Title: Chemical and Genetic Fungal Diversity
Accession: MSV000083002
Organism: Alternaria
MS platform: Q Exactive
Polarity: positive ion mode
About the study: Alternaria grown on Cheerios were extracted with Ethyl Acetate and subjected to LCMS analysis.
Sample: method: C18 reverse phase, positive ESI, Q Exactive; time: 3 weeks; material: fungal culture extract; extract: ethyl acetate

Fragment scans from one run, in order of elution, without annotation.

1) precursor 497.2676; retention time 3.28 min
151.072 (21), 163.072 (7), 165.088 (83), 195.099 (100), 196.102 (4), 227.125 (5), 239.124 (6), 271.151 (6), 289.161 (5)

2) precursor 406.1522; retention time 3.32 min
240.054 (14), 242.096 (11), 258.065 (100), 258.092 (26), 259.068 (7), 276.075 (26), 281.080 (7), 348.088 (13), 349.096 (19), 350.100 (5), 362.105 (12), 362.190 (49), 363.111 (14), 363.191 (6), 364.035 (5)

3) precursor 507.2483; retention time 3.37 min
120.057 (6), 205.080 (31), 237.106 (7), 249.107 (41), 261.107 (9), 281.133 (11), 293.133 (100), 294.136 (6), 475.224 (14), 507.250 (49)

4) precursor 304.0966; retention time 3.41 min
113.059 (57), 240.053 (13), 258.064 (100), 259.068 (5), 260.089 (4), 261.075 (7), 276.075 (26), 281.080 (14)

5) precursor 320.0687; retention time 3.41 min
158.974 (7), 163.072 (5), 238.015 (7), 243.064 (5), 249.123 (8), 256.026 (70), 257.029 (4), 274.037 (76), 275.040 (6), 279.042 (100), 280.045 (9), 297.053 (26), 320.069 (14)

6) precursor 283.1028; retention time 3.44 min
111.080 (6), 178.086 (9), 194.115 (7), 204.101 (6), 222.112 (10), 224.128 (4), 242.076 (7), 260.087 (100), 261.090 (7), 278.097 (8), 283.103 (50)

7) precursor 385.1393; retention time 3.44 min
159.058 (1), 213.066 (8), 245.151 (2), 261.106 (3), 269.056 (3), 303.137 (2), 325.118 (5), 337.158 (3), 343.151 (21), 344.154 (8), 385.139 (100)

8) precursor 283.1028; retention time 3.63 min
163.050 (10), 219.112 (15), 222.112 (5), 242.076 (7), 260.087 (100), 261.090 (6), 278.097 (8), 283.103 (54)

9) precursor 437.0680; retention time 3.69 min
89.059 (4), 120.081 (8), 261.127 (6), 264.077 (14), 287.070 (78), 288.074 (13), 299.070 (46), 300.073 (5), 315.065 (100), 316.072 (83), 317.077 (18), 320.066 (7), 376.129 (5), 419.203 (10), 437.065 (32)

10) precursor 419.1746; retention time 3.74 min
58.067 (1), 86.098 (1), 336.040 (2), 345.017 (2), 360.040 (2), 362.104 (28), 363.111 (12), 377.041 (2), 378.050 (22), 419.174 (100)

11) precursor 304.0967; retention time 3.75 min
113.059 (100), 138.018 (29), 171.055 (4), 172.059 (6), 231.065 (35), 232.068 (11), 240.053 (5), 257.044 (10), 258.065 (39), 262.105 (6), 275.054 (5), 276.076 (9), 281.080 (7), 286.143 (15)

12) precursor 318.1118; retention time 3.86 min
120.081 (11), 148.075 (72), 149.079 (9), 254.069 (12), 272.080 (100), 273.083 (6), 290.091 (28), 295.096 (14), 299.138 (8)

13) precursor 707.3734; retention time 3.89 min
247.166 (30), 387.213 (100), 388.217 (15)

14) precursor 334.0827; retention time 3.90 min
158.974 (7), 176.984 (4), 252.031 (6), 257.080 (7), 270.042 (58), 288.052 (65), 289.055 (5), 293.058 (100), 294.060 (8), 311.068 (24), 315.064 (4), 334.084 (22)

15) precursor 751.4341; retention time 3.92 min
69.942 (9), 69.947 (7), 163.023 (10), 220.093 (18), 247.167 (25), 387.213 (100), 388.216 (13), 415.182 (5), 426.188 (65), 427.190 (13), 457.143 (9)

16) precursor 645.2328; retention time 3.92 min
336.003 (17), 345.016 (7), 374.055 (5), 392.065 (94), 393.068 (9), 448.128 (100), 449.131 (12)

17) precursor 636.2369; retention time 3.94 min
124.039 (4), 180.101 (4), 278.050 (11), 439.133 (14), 440.136 (2), 442.084 (6), 456.149 (5), 457.144 (57), 458.146 (8), 636.237 (100)

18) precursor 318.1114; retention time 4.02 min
254.069 (13), 272.080 (100), 273.083 (6), 290.090 (29), 295.096 (11)

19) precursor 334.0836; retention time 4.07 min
158.974 (7), 252.030 (6), 270.042 (63), 271.044 (5), 288.052 (68), 289.055 (6), 293.057 (100), 294.060 (9), 311.068 (21), 334.084 (14)

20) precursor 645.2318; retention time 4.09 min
336.003 (16), 345.016 (6), 374.055 (5), 392.065 (99), 393.068 (9), 448.128 (100), 449.131 (12)

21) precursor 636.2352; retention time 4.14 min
89.060 (4), 124.039 (3), 180.102 (5), 278.049 (14), 439.133 (17), 442.083 (7), 456.149 (6), 457.144 (79), 458.146 (12), 636.237 (100)

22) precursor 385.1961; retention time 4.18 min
86.095 (4), 137.057 (2), 155.117 (2), 163.036 (2), 166.086 (4), 183.113 (5), 188.107 (4), 225.123 (12), 226.126 (3), 227.140 (4), 245.151 (54), 246.154 (5), 345.130 (5), 385.201 (100)

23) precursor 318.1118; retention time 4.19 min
236.058 (4), 254.069 (13), 272.080 (100), 273.082 (7), 290.090 (30), 295.096 (14)

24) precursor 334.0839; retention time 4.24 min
158.974 (8), 252.030 (7), 270.042 (64), 271.044 (5), 288.052 (68), 289.054 (6), 293.058 (100), 294.060 (10), 311.068 (22), 334.084 (20)

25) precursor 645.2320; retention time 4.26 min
336.003 (18), 345.016 (7), 374.055 (4), 392.066 (100), 393.068 (10), 448.128 (85), 449.131 (11)

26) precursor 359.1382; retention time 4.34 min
177.088 (100), 207.098 (46), 272.080 (11), 283.151 (6), 317.080 (5)

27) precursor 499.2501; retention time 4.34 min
140.032 (11), 207.074 (14), 225.084 (29), 338.168 (100), 339.171 (9), 499.256 (55)

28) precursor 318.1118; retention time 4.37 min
134.096 (7), 254.069 (12), 272.080 (100), 273.083 (6), 290.090 (27), 295.096 (15)

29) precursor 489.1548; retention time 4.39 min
336.003 (21), 345.016 (10), 374.055 (6), 392.065 (100), 393.068 (11), 448.128 (74), 449.131 (11)

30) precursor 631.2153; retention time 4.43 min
336.003 (12), 345.015 (10), 360.040 (4), 378.050 (95), 379.052 (10), 392.065 (62), 393.068 (7), 434.112 (100), 435.115 (12), 448.128 (44), 449.131 (6)

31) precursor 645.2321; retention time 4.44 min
336.003 (17), 345.016 (7), 374.055 (5), 392.065 (100), 393.068 (10), 448.128 (78), 449.131 (9)

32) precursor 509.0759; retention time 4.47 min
330.989 (3), 331.997 (4), 347.992 (12), 348.999 (4), 383.008 (4), 388.023 (3), 396.997 (8), 409.995 (3), 414.002 (3), 452.005 (5), 453.013 (67), 454.016 (7), 509.076 (100)

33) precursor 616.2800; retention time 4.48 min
251.036 (4), 259.080 (4), 293.083 (16), 392.078 (12), 401.140 (4), 419.176 (100), 420.179 (12), 476.209 (9), 556.197 (5)

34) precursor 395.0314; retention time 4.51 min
198.112 (4), 312.977 (7), 330.989 (87), 331.992 (9), 349.000 (87), 350.003 (9), 353.154 (8), 354.005 (100), 355.008 (13), 372.016 (8), 395.032 (18)

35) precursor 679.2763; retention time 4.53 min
237.079 (23), 255.090 (13), 359.115 (35), 377.126 (100), 378.129 (10), 395.137 (5), 400.142 (12), 419.175 (6), 539.230 (4), 679.276 (67)

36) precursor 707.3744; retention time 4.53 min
247.166 (30), 343.151 (7), 387.213 (100), 388.217 (13), 392.065 (5), 448.128 (6), 453.013 (7), 454.016 (9), 509.076 (10), 510.079 (26)

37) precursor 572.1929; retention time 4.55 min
207.099 (7), 235.041 (8), 267.031 (47), 270.042 (8), 288.052 (11), 307.013 (64), 308.016 (12), 310.064 (11), 329.082 (12), 335.008 (34), 336.010 (9), 356.070 (40), 357.074 (23), 363.075 (16), 364.081 (10), 374.079 (41), 375.087 (42), 391.070 (100), 392.076 (85), 393.097 (21), 409.081 (9), 414.134 (9), 416.115 (7), 431.138 (47), 432.095 (11), 432.144 (50), 433.099 (8), 572.190 (90)

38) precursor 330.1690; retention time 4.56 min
67.054 (5), 81.070 (6), 86.096 (43), 91.054 (13), 95.049 (4), 105.070 (9), 109.101 (28), 119.085 (10), 123.117 (7), 126.055 (5), 131.085 (9), 132.081 (38), 133.101 (5), 138.055 (6), 145.101 (5), 147.117 (7), 161.132 (16), 166.086 (5), 170.044 (100), 180.065 (5), 188.070 (6), 189.102 (15), 199.107 (9), 217.097 (14), 256.180 (16), 284.164 (35), 302.175 (8), 312.159 (13)

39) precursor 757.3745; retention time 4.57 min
203.104 (5), 343.151 (20), 401.194 (4), 437.215 (100), 438.218 (16)

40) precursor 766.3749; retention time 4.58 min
352.151 (32), 353.155 (4), 401.194 (4), 437.215 (100), 438.218 (16)

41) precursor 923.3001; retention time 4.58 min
453.013 (39), 509.075 (100), 510.078 (13)

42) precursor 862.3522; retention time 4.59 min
336.003 (12), 345.016 (5), 392.065 (91), 393.068 (10), 448.128 (100), 449.131 (14)

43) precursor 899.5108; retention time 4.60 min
437.215 (100), 438.218 (15), 485.286 (31), 486.290 (5)

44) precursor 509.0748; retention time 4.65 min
152.056 (3), 198.112 (5), 331.997 (4), 347.992 (10), 348.998 (4), 383.009 (4), 393.068 (4), 396.998 (8), 414.002 (3), 449.131 (4), 452.005 (4), 453.013 (71), 454.016 (9), 509.076 (100)

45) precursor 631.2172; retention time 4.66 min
335.001 (4), 336.003 (13), 345.016 (8), 360.040 (5), 378.050 (88), 379.052 (8), 391.070 (5), 392.066 (58), 393.068 (6), 433.117 (11), 434.112 (100), 435.115 (12), 439.231 (5), 448.128 (46), 449.132 (5)

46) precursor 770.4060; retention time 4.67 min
190.063 (5), 210.037 (13), 354.167 (70), 355.170 (17), 357.155 (7), 437.215 (14), 439.230 (100), 440.234 (19)

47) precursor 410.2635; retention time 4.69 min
86.096 (9), 163.036 (6), 206.118 (6), 206.153 (7), 210.112 (6), 220.169 (7), 229.156 (18), 251.175 (34), 265.191 (100), 266.194 (12), 279.170 (6), 293.185 (22), 343.044 (5), 369.203 (68), 370.206 (11), 410.266 (24)

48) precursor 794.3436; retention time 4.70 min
212.044 (28), 214.041 (4), 230.075 (13), 258.069 (17), 307.013 (9), 335.008 (5), 336.003 (5), 370.121 (9), 379.138 (36), 380.142 (7), 381.135 (7), 391.070 (18), 392.067 (34), 401.193 (5), 437.215 (100), 438.218 (29), 439.230 (92), 448.128 (23), 449.130 (4), 597.237 (43), 598.240 (9)

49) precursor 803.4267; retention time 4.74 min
178.083 (9), 345.177 (25), 346.181 (6), 387.188 (43), 388.191 (12), 438.221 (9), 439.230 (100), 440.233 (16), 448.128 (5)

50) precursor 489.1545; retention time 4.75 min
336.003 (22), 345.016 (10), 350.054 (4), 374.055 (6), 392.065 (100), 393.068 (12), 448.127 (80), 449.131 (12)

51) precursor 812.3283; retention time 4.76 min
322.060 (5), 336.003 (14), 345.016 (5), 350.055 (21), 374.055 (4), 392.065 (100), 393.068 (13), 419.127 (12), 448.128 (85), 449.131 (14), 517.149 (23), 518.152 (4), 573.211 (65), 574.215 (14)
